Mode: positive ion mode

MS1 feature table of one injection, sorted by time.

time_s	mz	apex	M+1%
373	139.989	1.3e1	-
374	479.122	8.1e0	-
375	115.077	1.2e1	-
376	258.885	9.1e0	-
377	112.958	1.2e1	-
378	690.216	2.4e1	-
379	331.086	1.2e1	-
379	102.011	9.1e0	-
380	481.314	4.2e1	-
380	179.143	3.5e1	-
380	115.965	2.4e1	-
380	715.275	1.2e1	-
380	102.092	9.1e0	-
380	126.954	7.1e0	-
381	643.377	1.0e1	-
381	236.945	6.2e0	-
382	111.520	1.0e1	-
383	111.981	1.6e1	-
383	112.519	6.1e0	-
383	102.089	8.1e0	-
384	143.960	1.1e1	-
384	447.218	7.1e0	-
384	171.992	1.4e1	-
384	241.887	1.1e1	-
385	177.057	2.7e1	-
385	159.968	1.1e1	-
385	140.992	1.0e1	-
385	819.201	6.2e0	-
385	547.283	3.8e1	-
385	158.005	3.2e1	-
385	778.233	2.2e1	-
385	117.963	1.0e1	-
386	282.226	8.1e0	-
387	130.015	1.3e1	-
388	115.967	2.3e1	-
388	110.015	1.8e1	-
389	186.960	3.6e1	-
389	169.977	1.8e1	-
389	117.939	1.5e1	-
389	143.041	9.1e0	-
390	419.093	4.5e1	-
390	112.961	1.5e1	-
390	258.889	7.1e0	-
390	124.958	6.1e0	-
391	149.957	9.1e0	-
392	111.982	3.0e1	-
392	100.512	1.5e1	-
392	208.943	7.1e0	-
393	699.182	1.6e1	-
395	130.009	1.8e1	-
395	111.519	1.6e1	-
395	102.012	1.6e1	-
395	184.987	9.4e0	-
396	141.961	5.5e1	-
397	315.231	2.5e1	-
397	800.294	2.5e1	-
397	550.305	1.5e1	-
397	764.406	1.1e1	-
398	199.989	6.1e0	-
398	549.309	3.2e1	-
399	115.971	1.4e1	-
399	110.018	2.5e1	-
399	143.969	9.8e0	-
400	154.993	1.6e1	-
401	165.978	6.1e0	-
401	186.959	5.5e1	-
401	100.508	1.5e1	-
401	159.966	1.4e1	-
403	169.978	1.9e1	-
403	112.517	8.1e0	-
403	124.956	6.1e0	-
404	143.039	9.1e0	-
405	111.981	1.9e1	-
407	154.998	1.3e1	-
407	258.888	1.0e1	-
407	112.017	3.3e1	-
407	143.963	1.4e1	-
408	165.985	6.1e0	-
410	184.987	8.1e0	-
410	241.886	1.4e1	-
411	236.934	9.1e0	-
412	186.954	3.5e1	-
413	139.992	1.5e1	-
414	110.020	2.5e1	-
414	156.969	1.2e1	-
414	112.516	7.1e0	-
414	111.985	3.1e1	-
415	112.015	3.6e1	-
415	113.022	6.1e0	-
415	112.963	1.5e1	-
415	171.996	1.5e1	-
415	143.043	7.6e0	-
416	159.970	1.5e1	-
416	236.942	1.1e1	-
416	145.930	1.8e1	-
418	158.002	3.5e1	-
418	110.520	7.1e0	-
419	143.960	1.4e1	-
419	241.882	1.1e1	-
419	149.953	1.0e1	-
419	126.954	9.6e0	-
419	139.019	6.6e0	-
420	158.007	2.9e1	-
420	115.966	1.9e1	-
421	599.296	2.9e1	-
421	616.281	9.1e0	-
421	558.163	9.1e0	-
421	291.209	7.2e0	-
422	100.508	2.0e1	-
422	114.974	1.5e1	-
422	159.961	1.3e1	-
422	497.144	3.7e1	-
422	145.934	1.3e1	-
423	112.956	1.6e1	-
423	102.015	1.5e1	-
424	141.960	4.9e1	-
424	601.320	1.1e1	-
425	182.981	1.1e1	-
425	258.883	1.0e1	-
425	137.992	7.1e0	-
426	195.922	6.1e0	-
428	145.930	1.5e1	-
428	529.154	1.8e1	-
429	311.217	3.6e1	-
429	475.342	8.1e0	-
430	360.278	5.1e1	-
430	177.128	3.9e1	-
430	133.102	3.1e1	-
430	621.435	2.3e1	-
430	585.404	2.2e1	-
430	236.161	7.1e0	-
430	307.088	4.6e1	-
430	1091.497	2.8e1	-
430	382.158	1.7e1	-
430	328.248	1.1e1	-
431	346.255	2.3e1	-
431	709.354	2.2e1	-
431	107.087	1.3e1	-
431	143.039	8.1e0	-
431	102.014	1.1e1	-
431	112.957	8.1e0	-
432	163.043	1.5e1	-
432	169.969	8.0e0	-
433	102.089	9.1e0	-
433	130.007	1.1e1	-
434	142.968	1.0e1	-
435	160.968	7.1e0	-
436	111.986	2.4e1	-
437	110.020	2.4e1	-
437	158.003	3.1e1	-
438	241.885	1.1e1	-
439	145.931	1.7e1	-
439	102.017	1.5e1	-
439	186.956	4.5e1	-
439	130.009	1.8e1	-
440	112.513	6.2e0	-
442	143.042	9.1e0	-
443	113.016	9.1e0	-
444	199.987	7.1e0	-
445	130.007	1.9e1	-
445	145.935	1.9e1	-
445	101.072	6.1e0	-
445	169.981	1.9e1	-
445	114.970	1.1e1	-
445	473.136	1.0e1	-
445	401.181	6.2e0	-
446	114.967	1.2e1	-
446	111.518	1.7e1	-
446	140.998	8.1e0	-
447	110.523	6.1e0	-
448	176.970	1.1e1	-
448	158.006	3.1e1	-
448	113.020	6.1e0	-
449	111.983	2.5e1	-
449	112.017	3.7e1	-
449	139.991	1.8e1	-
450	141.959	5.4e1	-
450	112.958	1.9e1	-
450	171.150	7.1e0	-
450	158.002	2.9e1	-
451	115.965	2.4e1	-
451	143.962	1.4e1	-
451	171.992	1.6e1	-
451	102.011	1.1e1	-
452	283.065	1.8e1	-
452	211.140	1.3e1	-
452	510.201	7.1e0	-
452	147.120	3.5e1	-
452	323.079	2.9e1	-
452	324.085	1.7e1	-
453	165.127	5.0e1	-
454	102.015	1.5e1	-
455	267.064	4.1e1	-
455	313.237	1.3e1	-
455	182.991	8.8e0	-
455	376.307	5.4e1	-
455	159.117	4.4e1	-
455	362.290	3.5e1	-
455	308.095	2.9e1	-
455	111.980	1.8e1	-
455	1102.532	1.1e1	-
455	241.882	6.6e0	-
456	135.116	3.0e1	-
456	426.173	2.7e1	-
456	348.274	2.6e1	-
456	1097.551	2.5e1	-
456	489.351	2.3e1	-
456	1098.539	2.0e1	-
456	696.383	1.8e1	-
456	151.111	1.8e1	-
456	596.296	1.8e1	-
456	257.227	1.3e1	-
456	736.374	1.0e1	-
456	292.101	7.1e0	-
456	177.129	5.1e1	-
456	213.150	4.9e1	-
456	259.204	2.0e1	-
456	167.143	1.7e1	-
456	365.185	1.3e1	-
456	184.980	1.0e1	-
457	389.162	3.0e1	23
457	171.101	2.0e1	-
457	159.964	1.4e1	-
457	723.419	1.0e1	-
457	195.584	7.0e0	-
458	123.118	7.1e0	-
458	100.507	1.8e1	-
458	140.998	8.1e0	-
459	117.937	6.2e0	-
459	158.002	2.1e1	-
459	111.985	2.1e1	-
460	323.087	2.1e1	-
460	102.017	1.1e1	-
460	102.092	7.1e0	-
460	113.017	6.1e0	-
460	169.977	1.6e1	-
461	198.160	3.3e1	-
462	137.133	4.2e1	-
462	135.114	3.6e1	-
462	749.291	2.8e1	-
462	121.102	2.6e1	-
462	167.140	1.4e1	-
462	277.095	1.1e1	-
462	267.112	4.2e1	-
462	119.087	3.9e1	-
462	227.121	2.5e1	-
462	751.300	1.6e1	-
463	133.101	3.9e1	-
463	268.081	2.9e1	-
463	310.092	2.2e1	-
463	109.098	1.1e1	-
463	107.086	1.8e1	-
463	141.089	9.1e0	-
464	481.230	1.4e1	-
464	112.957	8.1e0	-
465	171.997	1.2e1	-
465	102.090	6.1e0	-
466	130.004	1.5e1	-
467	111.519	1.2e1	-
467	117.963	1.1e1	-
467	158.004	3.4e1	-
468	143.959	1.5e1	-
468	159.962	1.2e1	-
468	117.932	1.0e1	-
469	159.970	1.7e1	-
469	100.010	6.1e0	-
469	184.979	1.1e1	-
470	141.960	4.9e1	-
470	112.016	3.9e1	-
470	130.011	1.8e1	-
471	186.958	4.5e1	-
471	112.959	1.6e1	-
471	182.985	1.5e1	-
472	139.020	7.1e0	-
472	100.015	7.1e0	-
473	139.986	1.8e1	-
473	113.016	8.1e0	-
473	140.992	7.1e0	-
474	137.991	8.1e0	-
474	241.885	1.7e1	-
474	159.968	1.3e1	-
475	680.260	2.6e1	-
475	115.968	2.0e1	-
476	607.310	3.4e1	-
476	682.265	1.7e1	-
476	257.228	4.4e1	-
476	283.242	3.6e1	-
476	302.260	1.9e1	-
476	609.279	1.8e1	-
477	169.981	2.0e1	-
477	608.321	1.7e1	-
477	241.880	1.2e1	-
477	110.018	2.5e1	-
477	621.234	9.1e0	-
478	186.960	4.9e1	-
479	299.240	2.1e1	-
479	548.284	1.2e1	-
479	113.011	1.0e1	-
479	131.972	7.1e0	-
480	102.090	8.1e0	-
481	111.520	1.4e1	-
481	141.000	1.0e1	-
482	142.963	6.5e0	-
482	165.978	6.2e0	-
482	159.973	1.5e1	-
483	111.985	2.5e1	-
483	241.887	1.7e1	-
483	140.997	9.1e0	-
484	100.011	1.0e1	-
484	143.960	9.1e0	-
485	102.014	1.7e1	-
485	557.166	6.1e0	-
486	143.041	7.1e0	-
486	171.992	1.5e1	-
487	169.977	2.1e1	-
488	113.019	6.1e0	-
489	158.000	2.5e1	-
489	117.963	1.4e1	-
490	115.968	1.9e1	-
490	112.015	4.6e1	-
490	114.965	1.2e1	-
491	100.510	2.2e1	-
491	149.021	1.1e1	-
492	169.975	1.7e1	-
492	149.948	7.1e0	-
494	111.986	2.4e1	-
494	171.993	1.2e1	-
494	114.970	1.0e1	-
495	102.091	9.1e0	-
497	186.955	4.9e1	-
497	140.997	9.1e0	-
497	208.949	6.1e0	-
498	102.015	1.3e1	-
498	113.014	1.2e1	-
498	143.959	9.1e0	-
499	110.019	2.7e1	-
499	112.962	2.1e1	-
500	114.971	1.3e1	-
500	111.518	1.1e1	-
500	187.966	6.4e0	-
501	186.958	5.0e1	-
502	149.959	6.1e0	-
504	153.980	9.1e0	-
505	116.979	6.1e0	-
505	145.929	1.2e1	-
506	186.955	5.1e1	-
506	169.978	1.9e1	-
506	299.233	1.1e1	-
506	102.090	7.4e0	-
507	111.519	1.7e1	-
507	102.027	8.1e0	-
507	112.016	4.1e1	-
508	169.977	1.6e1	-
508	139.985	2.0e1	-
509	158.006	3.2e1	-
509	154.992	2.7e1	-
509	182.976	1.6e1	-
511	184.981	1.5e1	-
511	147.967	7.1e0	-
512	110.016	2.6e1	-
512	114.976	9.8e0	-
512	102.014	1.0e1	-
513	115.966	2.0e1	-
513	130.007	2.0e1	-
513	113.057	7.5e0	-
514	113.010	8.1e0	-
515	158.003	3.4e1	-
515	100.509	2.5e1	-
515	112.957	1.5e1	-
515	125.964	9.1e0	-
515	117.959	9.1e0	-
515	139.991	2.7e1	-
516	143.962	1.3e1	-
517	111.523	1.4e1	-
518	112.517	1.5e1	-
518	165.986	8.1e0	-
519	113.016	1.0e1	-
519	115.968	2.2e1	-
520	169.978	1.7e1	-
520	126.960	1.0e1	-
520	241.880	1.6e1	-
522	184.984	1.9e1	-
522	159.968	1.8e1	-
522	149.953	7.1e0	-
522	291.193	8.6e0	-
523	115.963	2.0e1	-
525	112.016	5.3e1	-
526	169.973	1.7e1	-
527	130.010	2.3e1	-
527	139.982	1.9e1	-
528	169.983	1.9e1	-
528	126.958	7.1e0	-
529	159.964	1.6e1	-
529	156.966	1.4e1	-
530	147.968	6.8e0	-
530	303.890	1.0e1	-
531	111.980	2.1e1	-
531	130.006	1.6e1	-
531	141.959	5.1e1	-
531	223.987	8.7e0	-
